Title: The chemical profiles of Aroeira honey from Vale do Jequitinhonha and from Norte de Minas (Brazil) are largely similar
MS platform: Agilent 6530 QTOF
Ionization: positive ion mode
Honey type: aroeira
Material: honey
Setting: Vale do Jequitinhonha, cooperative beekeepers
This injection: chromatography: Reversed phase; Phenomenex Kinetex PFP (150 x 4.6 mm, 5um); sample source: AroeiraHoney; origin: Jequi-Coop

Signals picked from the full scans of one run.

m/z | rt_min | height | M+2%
274.095 | 3.65 | 9.9e2 | -
527.157 | 3.66 | 1.2e3 | -
303.067 | 3.66 | 1.1e3 | -
142.906 | 3.66 | 1.1e3 | -
314.085 | 3.66 | 3.8e3 | -
126.966 | 3.66 | 1.1e3 | -
381.098 | 3.66 | 9.5e2 | -
238.074 | 3.67 | 1.5e3 | -
243.939 | 3.67 | 1.0e3 | -
138.964 | 3.68 | 3.0e3 | -
238.071 | 3.68 | 2.5e3 | -
141.001 | 3.68 | 1.5e3 | -
138.054 | 3.68 | 1.0e3 | -
124.040 | 3.68 | 9.3e2 | -
130.050 | 3.69 | 3.4e3 | -
149.060 | 3.69 | 1.5e3 | -
256.080 | 3.69 | 1.3e3 | -
161.062 | 3.69 | 1.0e3 | -
137.047 | 3.70 | 2.4e3 | -
207.030 | 3.70 | 9.4e2 | -
142.909 | 3.71 | 1.2e3 | -
441.295 | 3.71 | 9.5e2 | -
112.956 | 3.72 | 1.7e3 | -
141.003 | 3.72 | 1.4e3 | -
270.968 | 3.74 | 1.0e3 | -
179.069 | 3.74 | 9.9e2 | -
223.063 | 3.75 | 9.3e2 | -
127.074 | 3.76 | 1.2e3 | -
146.082 | 3.76 | 1.2e3 | -
122.053 | 3.76 | 1.1e3 | -
196.955 | 3.76 | 9.3e2 | -
180.975 | 3.77 | 1.3e3 | -
137.965 | 3.77 | 1.1e3 | -
366.109 | 3.78 | 1.3e3 | -
441.299 | 3.78 | 1.0e3 | -
329.086 | 3.79 | 1.8e3 | -
110.072 | 3.79 | 1.7e3 | -
141.960 | 3.79 | 1.2e3 | -
419.315 | 3.79 | 9.3e2 | -
158.999 | 3.80 | 1.1e3 | -
112.997 | 3.80 | 1.1e3 | -
441.804 | 3.81 | 1.1e3 | -
116.071 | 3.82 | 2.1e3 | -
100.957 | 3.82 | 1.4e3 | -
167.034 | 3.84 | 1.4e3 | -
149.059 | 3.85 | 1.5e3 | -
104.009 | 3.85 | 1.4e3 | -
152.070 | 3.86 | 1.4e3 | -
110.068 | 3.87 | 1.7e3 | -
130.991 | 3.87 | 1.1e3 | -
241.029 | 3.87 | 9.3e2 | -
137.964 | 3.89 | 1.2e3 | -
122.054 | 3.89 | 1.2e3 | -
270.969 | 3.89 | 9.5e2 | -
102.944 | 3.90 | 1.1e3 | -
113.034 | 3.91 | 2.7e3 | -
140.957 | 3.91 | 2.1e3 | -
166.959 | 3.91 | 1.7e3 | -
134.940 | 3.91 | 9.3e2 | -
130.050 | 3.93 | 2.6e3 | -
254.997 | 3.93 | 1.1e3 | -
144.102 | 3.93 | 1.0e3 | -
339.128 | 3.93 | 2.0e3 | -
110.071 | 3.93 | 1.6e3 | -
167.997 | 3.93 | 9.7e2 | -
234.907 | 3.94 | 9.3e2 | -
445.792 | 3.96 | 9.9e2 | -
392.291 | 3.96 | 9.6e2 | -
126.948 | 3.97 | 1.3e3 | -
140.986 | 3.97 | 1.1e3 | -
137.047 | 3.98 | 3.0e3 | -
279.159 | 4.00 | 2.6e3 | -
122.967 | 4.00 | 2.3e3 | -
261.045 | 4.00 | 1.2e3 | -
125.928 | 4.00 | 1.2e3 | -
271.207 | 4.00 | 1.1e3 | -
221.117 | 4.00 | 1.0e3 | -
133.101 | 4.00 | 1.0e3 | -
121.099 | 4.00 | 9.6e2 | -
297.241 | 4.01 | 3.8e3 | -
121.029 | 4.01 | 3.5e3 | -
122.097 | 4.01 | 3.2e3 | -
329.173 | 4.01 | 3.0e3 | -
161.060 | 4.01 | 2.3e3 | -
315.158 | 4.01 | 2.2e3 | -
109.944 | 4.01 | 2.0e3 | -
579.294 | 4.01 | 1.6e3 | -
135.080 | 4.01 | 1.4e3 | -
142.906 | 4.01 | 1.1e3 | -
107.084 | 4.01 | 1.1e3 | -
391.285 | 4.02 | 2.9e3 | -
109.102 | 4.02 | 1.3e3 | -
330.172 | 4.02 | 1.0e3 | -
163.039 | 4.02 | 9.9e2 | -
393.298 | 4.03 | 2.4e3 | -
273.185 | 4.03 | 1.9e3 | -
179.070 | 4.03 | 1.4e3 | -
219.047 | 4.04 | 2.1e3 | -
111.044 | 4.04 | 1.5e3 | -
329.088 | 4.04 | 1.4e3 | -
161.098 | 4.04 | 1.1e3 | -
271.263 | 4.04 | 1.3e3 | -
102.128 | 4.05 | 2.1e3 | -
170.995 | 4.05 | 1.3e3 | -
128.071 | 4.06 | 1.7e3 | -
116.931 | 4.07 | 1.6e3 | -
142.948 | 4.07 | 1.1e3 | -
100.933 | 4.08 | 2.2e3 | -
329.083 | 4.08 | 1.6e3 | -
407.115 | 4.08 | 1.2e3 | -
943.991 | 4.08 | 1.2e3 | -
124.990 | 4.08 | 1.1e3 | -
441.295 | 4.08 | 9.5e2 | -
157.009 | 4.09 | 1.5e3 | -
115.041 | 4.09 | 1.0e3 | -
141.001 | 4.10 | 1.0e3 | -
122.096 | 4.11 | 2.4e3 | -
109.944 | 4.11 | 1.8e3 | -
236.150 | 4.11 | 1.1e3 | -
243.944 | 4.11 | 1.0e3 | -
414.270 | 4.12 | 2.0e3 | -
353.304 | 4.12 | 1.3e3 | -
339.125 | 4.12 | 1.2e3 | -
129.056 | 4.12 | 1.0e3 | -
105.033 | 4.15 | 1.2e3 | -
113.035 | 4.15 | 2.3e3 | -
207.033 | 4.15 | 9.8e2 | -
273.093 | 4.18 | 1.6e3 | -
254.994 | 4.18 | 1.4e3 | -
419.316 | 4.18 | 1.0e3 | -
276.115 | 4.19 | 9.9e2 | -
102.946 | 4.19 | 9.8e2 | -
110.070 | 4.20 | 1.8e3 | -
149.060 | 4.20 | 1.5e3 | -
144.981 | 4.20 | 9.4e2 | -
152.981 | 4.21 | 1.5e3 | -
156.981 | 4.22 | 1.9e3 | -
273.096 | 4.22 | 1.7e3 | -
126.967 | 4.22 | 1.0e3 | -
392.286 | 4.25 | 9.3e2 | -
316.996 | 4.25 | 1.4e3 | -
142.952 | 4.25 | 1.1e3 | -
233.138 | 4.27 | 9.5e2 | -
269.108 | 4.28 | 3.1e3 | -
127.072 | 4.28 | 9.7e2 | -
121.029 | 4.30 | 2.6e3 | -
157.008 | 4.30 | 1.5e3 | -
115.039 | 4.31 | 1.3e3 | -
141.002 | 4.32 | 1.2e3 | -
204.056 | 4.33 | 1.0e3 | -
179.071 | 4.37 | 1.1e3 | -
339.127 | 4.38 | 1.8e3 | -
122.056 | 4.38 | 9.5e2 | -
316.994 | 4.42 | 1.3e3 | -
104.009 | 4.42 | 1.4e3 | -
279.162 | 4.42 | 1.3e3 | -
126.968 | 4.42 | 1.1e3 | -
198.930 | 4.44 | 1.0e3 | -
107.068 | 4.45 | 9.4e2 | -
121.027 | 4.46 | 2.4e3 | -
112.955 | 4.47 | 1.6e3 | -
279.159 | 4.47 | 1.6e3 | -
106.972 | 4.47 | 1.2e3 | -
152.903 | 4.47 | 2.8e3 | -
244.942 | 4.47 | 1.7e3 | -
122.968 | 4.47 | 1.5e3 | -
150.947 | 4.48 | 9.6e2 | -
149.059 | 4.49 | 1.5e3 | -
140.997 | 4.49 | 1.1e3 | -
114.066 | 4.49 | 1.1e3 | -
329.169 | 4.50 | 1.2e3 | -
124.041 | 4.50 | 1.0e3 | -
132.102 | 4.52 | 1.4e3 | -
150.112 | 4.52 | 1.0e3 | -
124.039 | 4.52 | 9.9e2 | -
122.054 | 4.52 | 9.4e2 | -
125.023 | 4.52 | 9.3e2 | -
121.029 | 4.53 | 2.4e3 | -
122.967 | 4.53 | 1.5e3 | -
111.044 | 4.53 | 1.0e3 | -
120.954 | 4.54 | 2.5e3 | -
142.906 | 4.54 | 1.3e3 | -
127.072 | 4.54 | 1.0e3 | -
114.950 | 4.55 | 1.1e3 | -
445.798 | 4.56 | 9.9e2 | -
245.076 | 4.57 | 9.6e2 | -
149.059 | 4.58 | 1.6e3 | -
113.060 | 4.58 | 9.7e2 | -
180.975 | 4.58 | 9.6e2 | -
174.991 | 4.58 | 1.4e3 | -
133.928 | 4.59 | 1.8e3 | -
113.962 | 4.59 | 1.3e3 | -
273.183 | 4.60 | 1.2e3 | -
229.155 | 4.61 | 2.3e3 | -
141.002 | 4.61 | 1.4e3 | -
166.958 | 4.63 | 1.5e3 | -
109.029 | 4.63 | 1.6e3 | -
140.957 | 4.65 | 2.0e3 | -
275.110 | 4.65 | 1.0e3 | -
119.035 | 4.67 | 1.2e3 | -
232.133 | 4.69 | 3.7e3 | -
170.998 | 4.69 | 1.2e3 | -
193.930 | 4.70 | 1.4e3 | -
234.908 | 4.70 | 1.1e3 | -
315.155 | 4.70 | 9.3e2 | -
255.268 | 4.70 | 9.3e2 | -
161.062 | 4.71 | 1.6e3 | -
366.119 | 4.71 | 1.3e3 | -
198.932 | 4.71 | 1.1e3 | -
219.047 | 4.72 | 1.5e3 | -
122.968 | 4.72 | 1.2e3 | -
265.023 | 4.73 | 1.9e3 | -
174.992 | 4.74 | 1.5e3 | -
328.132 | 4.74 | 1.3e3 | -
102.944 | 4.74 | 1.2e3 | -
144.102 | 4.75 | 1.3e3 | -
282.135 | 4.75 | 1.3e3 | -
129.102 | 4.75 | 9.9e2 | -
109.944 | 4.76 | 1.6e3 | -
275.108 | 4.77 | 1.2e3 | -
112.956 | 4.78 | 1.5e3 | -
300.142 | 4.78 | 9.8e2 | -
298.128 | 4.80 | 1.2e3 | -
276.193 | 4.81 | 9.7e2 | -
216.125 | 4.82 | 1.0e3 | -
382.147 | 4.83 | 1.4e3 | -
329.175 | 4.84 | 9.4e2 | -
229.156 | 4.85 | 2.1e3 | -
175.920 | 4.85 | 1.4e3 | -
103.054 | 4.85 | 1.2e3 | -
100.935 | 4.85 | 1.5e3 | -
366.116 | 4.86 | 1.9e3 | -
128.049 | 4.86 | 1.4e3 | -
144.100 | 4.86 | 1.2e3 | -
441.802 | 4.87 | 1.2e3 | -
309.121 | 4.87 | 1.2e3 | -
316.995 | 4.87 | 1.1e3 | -
235.013 | 4.87 | 9.8e2 | -
237.087 | 4.88 | 3.5e3 | -
345.138 | 4.88 | 3.3e3 | -
170.995 | 4.88 | 1.3e3 | -
219.077 | 4.88 | 1.1e3 | -
140.957 | 4.89 | 2.0e3 | -
175.922 | 4.89 | 1.1e3 | -
126.968 | 4.89 | 1.1e3 | -
300.145 | 4.90 | 1.7e3 | -
109.944 | 4.90 | 1.1e3 | -
149.059 | 4.91 | 1.6e3 | -
128.071 | 4.92 | 2.8e3 | -
142.948 | 4.92 | 1.0e3 | -
132.102 | 4.93 | 2.8e3 | -
219.048 | 4.93 | 1.4e3 | -
134.943 | 4.93 | 1.0e3 | -
110.071 | 4.94 | 1.8e3 | -
141.002 | 4.94 | 1.4e3 | -
328.130 | 4.95 | 1.3e3 | -
311.115 | 4.95 | 1.3e3 | -
295.160 | 4.96 | 1.4e3 | -
126.058 | 4.96 | 9.4e2 | -
308.114 | 4.96 | 2.5e3 | -
280.119 | 4.96 | 2.0e3 | -
318.002 | 4.96 | 1.0e3 | -
216.123 | 4.97 | 1.3e3 | -
126.966 | 4.97 | 1.0e3 | -
366.114 | 4.98 | 1.9e3 | -
141.959 | 4.98 | 1.2e3 | -
204.061 | 4.98 | 1.1e3 | -
226.046 | 4.98 | 1.1e3 | -
138.083 | 4.98 | 1.0e3 | -
109.065 | 4.99 | 2.3e3 | -
366.118 | 4.99 | 2.0e3 | -
103.055 | 4.99 | 1.6e3 | -
170.998 | 4.99 | 1.2e3 | -
236.153 | 4.99 | 1.1e3 | -
135.067 | 4.99 | 9.6e2 | -
107.050 | 5.00 | 2.6e3 | -
117.059 | 5.00 | 1.2e3 | -
108.080 | 5.00 | 1.0e3 | -
115.040 | 5.00 | 1.0e3 | -
137.060 | 5.01 | 3.7e3 | -
329.085 | 5.01 | 1.5e3 | -
104.009 | 5.01 | 1.4e3 | -
118.065 | 5.01 | 2.2e3 | -
220.029 | 5.01 | 1.3e3 | -
236.149 | 5.01 | 1.0e3 | -
298.130 | 5.01 | 9.5e2 | -
365.106 | 5.02 | 1.9e3 | -
152.980 | 5.03 | 1.5e3 | -
154.977 | 5.03 | 9.4e2 | -
273.095 | 5.04 | 2.4e3 | -
170.995 | 5.04 | 1.3e3 | -
183.085 | 5.04 | 1.0e3 | -
122.024 | 5.05 | 1.1e3 | -
233.137 | 5.05 | 1.1e3 | -
316.139 | 5.06 | 1.3e3 | -
295.162 | 5.06 | 1.2e3 | -
204.058 | 5.06 | 1.1e3 | -
282.134 | 5.06 | 2.1e3 | -
141.005 | 5.06 | 1.2e3 | -
144.102 | 5.08 | 1.3e3 | -
441.803 | 5.08 | 1.2e3 | -
122.948 | 5.08 | 9.5e2 | -
230.140 | 5.10 | 2.6e3 | -
126.949 | 5.10 | 1.0e3 | -
316.135 | 5.10 | 9.8e2 | -
142.907 | 5.10 | 9.2e2 | -
129.102 | 5.12 | 1.2e3 | -
231.143 | 5.12 | 9.9e2 | -
109.101 | 5.12 | 9.4e2 | -
127.074 | 5.12 | 1.7e3 | -
278.151 | 5.13 | 9.7e2 | -
258.134 | 5.14 | 2.7e3 | -
393.300 | 5.14 | 1.2e3 | -
143.034 | 5.14 | 1.2e3 | -
207.033 | 5.14 | 1.1e3 | -
243.940 | 5.14 | 9.7e2 | -
332.990 | 5.15 | 9.9e2 | -
219.049 | 5.16 | 1.4e3 | -
248.149 | 5.16 | 1.3e3 | -
265.023 | 5.17 | 1.4e3 | -
154.973 | 5.18 | 1.1e3 | -
279.159 | 5.19 | 1.7e3 | -
276.194 | 5.19 | 1.4e3 | -
122.967 | 5.20 | 2.1e3 | -
189.066 | 5.20 | 1.1e3 | -
109.944 | 5.21 | 1.8e3 | -
109.101 | 5.21 | 1.1e3 | -
133.065 | 5.21 | 1.1e3 | -
308.115 | 5.21 | 1.0e3 | -
125.927 | 5.21 | 1.0e3 | -
135.044 | 5.21 | 1.0e3 | -
121.030 | 5.22 | 3.0e3 | -
393.298 | 5.22 | 1.8e3 | -
329.172 | 5.22 | 1.8e3 | -
315.157 | 5.22 | 1.6e3 | -
245.080 | 5.22 | 1.0e3 | -
255.269 | 5.22 | 1.0e3 | -
174.989 | 5.22 | 1.0e3 | -
229.155 | 5.23 | 3.4e3 | -
506.187 | 5.23 | 3.1e3 | -
152.981 | 5.23 | 1.6e3 | -
167.034 | 5.23 | 1.1e3 | -
161.063 | 5.23 | 1.6e3 | -
316.996 | 5.23 | 1.3e3 | -
105.034 | 5.23 | 1.0e3 | -
179.071 | 5.23 | 9.8e2 | -
124.897 | 5.24 | 9.5e2 | -
329.177 | 5.25 | 1.5e3 | -
134.942 | 5.26 | 9.7e2 | -
116.932 | 5.27 | 1.4e3 | -
170.995 | 5.27 | 1.0e3 | -
150.092 | 5.28 | 1.2e3 | -
445.797 | 5.28 | 1.2e3 | -
133.064 | 5.28 | 9.3e2 | -
393.295 | 5.28 | 1.6e3 | -
198.930 | 5.28 | 1.0e3 | -
166.958 | 5.29 | 1.4e3 | -
127.071 | 5.29 | 1.1e3 | -
203.080 | 5.29 | 1.1e3 | -
311.143 | 5.29 | 9.7e2 | -
124.039 | 5.30 | 9.5e2 | -
116.930 | 5.31 | 1.2e3 | -
297.240 | 5.32 | 1.5e3 | -
265.025 | 5.33 | 1.6e3 | -
126.948 | 5.33 | 1.3e3 | -
527.186 | 5.33 | 1.3e3 | -
175.086 | 5.33 | 1.3e3 | -
158.061 | 5.33 | 1.2e3 | -
414.270 | 5.33 | 1.2e3 | -
127.074 | 5.33 | 1.2e3 | -
130.067 | 5.34 | 1.4e3 | -
126.967 | 5.34 | 1.2e3 | -
219.046 | 5.36 | 1.2e3 | -
282.133 | 5.37 | 1.2e3 | -
112.998 | 5.38 | 9.7e2 | -
300.145 | 5.39 | 1.1e3 | -
181.098 | 5.39 | 1.4e3 | -
216.123 | 5.39 | 1.0e3 | -
241.156 | 5.40 | 2.0e3 | -
166.960 | 5.40 | 1.5e3 | -
102.945 | 5.40 | 1.1e3 | -
259.068 | 5.41 | 1.2e3 | -
121.098 | 5.41 | 9.8e2 | -
141.003 | 5.42 | 1.7e3 | -
284.150 | 5.42 | 1.1e3 | -
178.098 | 5.42 | 1.1e3 | -
120.044 | 5.42 | 9.5e2 | -
259.072 | 5.43 | 1.4e3 | -
118.065 | 5.44 | 1.3e3 | -
438.202 | 5.44 | 9.3e2 | -
128.050 | 5.44 | 1.9e3 | -
365.105 | 5.44 | 1.3e3 | -
219.077 | 5.44 | 1.3e3 | -
149.062 | 5.44 | 1.3e3 | -
445.797 | 5.44 | 9.5e2 | -
237.088 | 5.45 | 3.8e3 | -
232.134 | 5.45 | 2.9e3 | -
365.112 | 5.45 | 1.2e3 | -
148.039 | 5.45 | 1.1e3 | -
308.114 | 5.45 | 1.1e3 | -
